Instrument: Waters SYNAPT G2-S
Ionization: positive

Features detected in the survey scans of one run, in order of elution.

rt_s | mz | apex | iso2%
970 | 279.093 | 8.1e2 | -
971 | 423.197 | 1.0e3 | -
971 | 551.634 | 7.7e2 | -
971 | 401.217 | 5.5e2 | -
972 | 762.226 | 9.3e2 | -
978 | 530.527 | 5.4e2 | -
979 | 230.247 | 8.9e2 | -
979 | 209.153 | 4.8e2 | -
980 | 666.586 | 4.9e2 | -
981 | 614.179 | 9.3e2 | -
981 | 326.965 | 4.8e2 | -
986 | 401.213 | 5.3e2 | -
987 | 522.599 | 5.0e2 | -
989 | 706.137 | 5.3e2 | -
990 | 335.342 | 5.0e2 | -
994 | 402.413 | 4.9e2 | -
1002 | 538.162 | 1.0e3 | -
1002 | 400.984 | 4.8e2 | -
1004 | 516.540 | 6.4e2 | -
1004 | 258.279 | 5.7e2 | -
1006 | 401.217 | 5.6e2 | -
1016 | 570.592 | 5.6e2 | -
1018 | 689.197 | 5.7e2 | -
1019 | 209.153 | 5.5e2 | -
1019 | 528.509 | 4.9e2 | -
1021 | 326.378 | 8.8e2 | -
1023 | 570.597 | 6.4e2 | -
1027 | 389.400 | 4.9e2 | -
1029 | 688.210 | 7.0e2 | -
1034 | 762.227 | 7.8e2 | -
1034 | 350.110 | 6.0e2 | -
1034 | 366.408 | 5.1e2 | -
1035 | 130.159 | 8.8e2 | -
1035 | 269.303 | 6.5e2 | -
1035 | 403.107 | 5.1e2 | -
1036 | 537.165 | 1.5e3 | -
1036 | 782.147 | 6.5e2 | -
1036 | 375.097 | 5.9e2 | -
1037 | 402.097 | 7.4e2 | -
1038 | 460.477 | 5.1e2 | -
1038 | 181.170 | 4.9e2 | -
1040 | 124.087 | 7.3e2 | -
1042 | 800.237 | 7.6e2 | -
1043 | 614.184 | 5.4e2 | -
1046 | 763.225 | 5.3e2 | -
1047 | 111.092 | 5.4e2 | -
1050 | 226.180 | 7.6e2 | -
1052 | 182.190 | 7.0e2 | -
1052 | 801.234 | 7.0e2 | -
1052 | 269.300 | 4.8e2 | -
1054 | 194.154 | 5.9e2 | -
1055 | 536.164 | 2.8e3 | -
1056 | 281.089 | 1.2e3 | -
1056 | 160.901 | 9.0e2 | -
1057 | 516.540 | 6.2e2 | -
1057 | 139.915 | 6.2e2 | -
1058 | 178.873 | 6.0e2 | -
1058 | 212.236 | 5.8e2 | -
1058 | 226.108 | 5.0e2 | -
1059 | 538.155 | 5.5e2 | -
1060 | 389.399 | 5.8e2 | -
1060 | 522.594 | 5.4e2 | -
1063 | 799.246 | 2.7e3 | 55
1063 | 326.377 | 8.9e2 | -
1068 | 176.875 | 2.4e3 | -
1069 | 725.227 | 4.9e2 | -
1071 | 376.358 | 5.2e2 | -
1072 | 341.021 | 6.6e2 | -
1072 | 516.538 | 6.1e2 | -
1073 | 356.071 | 4.9e2 | -
1075 | 633.111 | 7.6e2 | -
1076 | 631.112 | 1.5e3 | -
1076 | 570.599 | 5.0e2 | -
1079 | 112.896 | 1.3e3 | -
1079 | 782.152 | 8.5e2 | -
1080 | 632.111 | 9.3e2 | -
1080 | 114.893 | 6.0e2 | -
1091 | 762.224 | 5.2e2 | -
1098 | 633.111 | 6.7e2 | -
1099 | 706.130 | 1.8e3 | -
1099 | 402.408 | 6.8e2 | -
1100 | 836.239 | 7.1e2 | -
1100 | 171.149 | 5.9e2 | -
1101 | 241.989 | 5.0e2 | -
1102 | 705.130 | 2.8e3 | -
1103 | 781.147 | 1.7e3 | 29
1103 | 708.129 | 9.1e2 | -
1104 | 335.340 | 4.8e2 | -
1108 | 294.928 | 8.1e2 | -
1109 | 538.164 | 6.3e2 | -
1110 | 422.470 | 5.1e2 | -
1110 | 278.951 | 4.9e2 | -
1112 | 707.128 | 1.8e3 | -
1113 | 783.151 | 5.7e2 | -
1120 | 516.540 | 6.8e2 | -
1130 | 326.377 | 8.8e2 | -
1130 | 392.905 | 5.6e2 | -
1132 | 376.932 | 7.2e2 | -
1132 | 242.984 | 7.0e2 | -
1132 | 366.407 | 5.5e2 | -
1132 | 472.449 | 4.9e2 | -
1133 | 782.145 | 8.6e2 | -
1133 | 452.916 | 7.2e2 | -
1134 | 142.035 | 9.9e2 | -
1135 | 836.231 | 7.3e2 | -
1135 | 389.396 | 5.2e2 | -
1137 | 414.952 | 2.0e3 | -
1137 | 102.968 | 9.0e2 | -
1138 | 124.024 | 1.7e3 | -
1138 | 802.244 | 7.2e2 | -
1138 | 255.980 | 5.8e2 | -
1139 | 436.942 | 8.7e2 | -
1139 | 188.175 | 4.9e2 | -
1140 | 260.957 | 1.0e3 | -
1140 | 688.200 | 9.3e2 | -
1141 | 307.054 | 5.1e2 | -
1142 | 241.988 | 8.5e2 | -
1144 | 214.953 | 1.2e3 | -
1144 | 802.238 | 6.9e2 | -
1145 | 570.594 | 5.4e2 | -
1153 | 143.030 | 6.2e2 | -
1157 | 171.149 | 5.0e2 | -
1159 | 159.007 | 2.7e3 | -
1163 | 706.133 | 1.0e3 | -
1164 | 345.006 | 4.9e2 | -
1165 | 530.527 | 5.3e2 | -
1168 | 837.235 | 5.2e2 | -
1171 | 439.175 | 5.1e2 | -
1172 | 516.537 | 5.8e2 | -
1173 | 420.968 | 5.7e2 | -
1174 | 423.196 | 6.7e2 | -
1174 | 281.090 | 5.1e2 | -
1180 | 326.377 | 8.0e2 | -
1180 | 708.126 | 5.1e2 | -
1181 | 241.987 | 6.5e2 | -
1182 | 338.967 | 1.9e3 | -
1182 | 836.234 | 9.3e2 | -
1182 | 247.030 | 7.4e2 | -
1182 | 781.154 | 7.2e2 | -
1183 | 782.152 | 6.0e2 | -
1183 | 542.564 | 4.8e2 | -
1184 | 269.302 | 7.4e2 | -
1184 | 204.983 | 7.2e2 | -
1185 | 341.016 | 5.9e2 | -
1186 | 307.052 | 6.4e2 | -
1186 | 522.595 | 5.2e2 | -
1187 | 257.959 | 6.1e2 | -
1187 | 232.919 | 5.9e2 | -
1192 | 423.197 | 5.6e2 | -
1192 | 496.957 | 5.5e2 | -
1192 | 258.963 | 5.2e2 | -
1193 | 613.180 | 1.0e3 | -
1193 | 835.248 | 4.9e2 | -
1197 | 802.240 | 6.7e2 | -
1199 | 232.921 | 6.5e2 | -
1200 | 802.250 | 4.9e2 | -
1206 | 401.215 | 5.0e2 | -
1211 | 460.481 | 5.7e2 | -
1213 | 801.244 | 1.4e3 | -
1222 | 570.593 | 5.5e2 | -
1225 | 785.234 | 5.3e2 | -
1225 | 112.896 | 4.9e2 | -
1227 | 802.253 | 5.4e2 | -
1230 | 786.227 | 5.1e2 | -
1240 | 786.233 | 4.9e2 | -
1244 | 762.220 | 8.1e2 | -
1247 | 516.539 | 6.6e2 | -
1248 | 801.245 | 1.1e3 | -
1248 | 785.230 | 5.4e2 | -
1253 | 285.335 | 5.9e2 | -
1254 | 307.053 | 4.9e2 | -
1257 | 708.129 | 5.5e2 | -
1259 | 294.929 | 5.0e2 | -
1260 | 613.181 | 8.3e2 | -
1260 | 762.223 | 7.1e2 | -
1264 | 799.246 | 1.7e3 | -
1267 | 415.035 | 6.7e2 | -
1271 | 401.215 | 5.3e2 | -
1272 | 537.164 | 8.9e2 | -
1273 | 836.230 | 8.5e2 | -
1278 | 780.157 | 6.7e2 | -
1284 | 613.183 | 6.9e2 | -
1285 | 800.255 | 6.6e2 | -
1297 | 240.986 | 6.1e2 | -
1297 | 613.173 | 5.4e2 | -
1298 | 836.241 | 6.4e2 | -
1300 | 708.125 | 5.1e2 | -
1302 | 538.163 | 5.8e2 | -
1304 | 171.149 | 5.1e2 | -
1305 | 401.214 | 5.0e2 | -
1306 | 279.093 | 6.1e2 | -
1308 | 802.241 | 6.1e2 | -
1311 | 102.968 | 5.2e2 | -
1312 | 802.253 | 5.8e2 | -
1312 | 708.127 | 4.9e2 | -
1318 | 781.155 | 6.4e2 | -
1318 | 613.184 | 6.3e2 | -
1322 | 785.239 | 5.7e2 | -
1324 | 835.227 | 1.1e3 | -
1328 | 570.594 | 6.2e2 | -
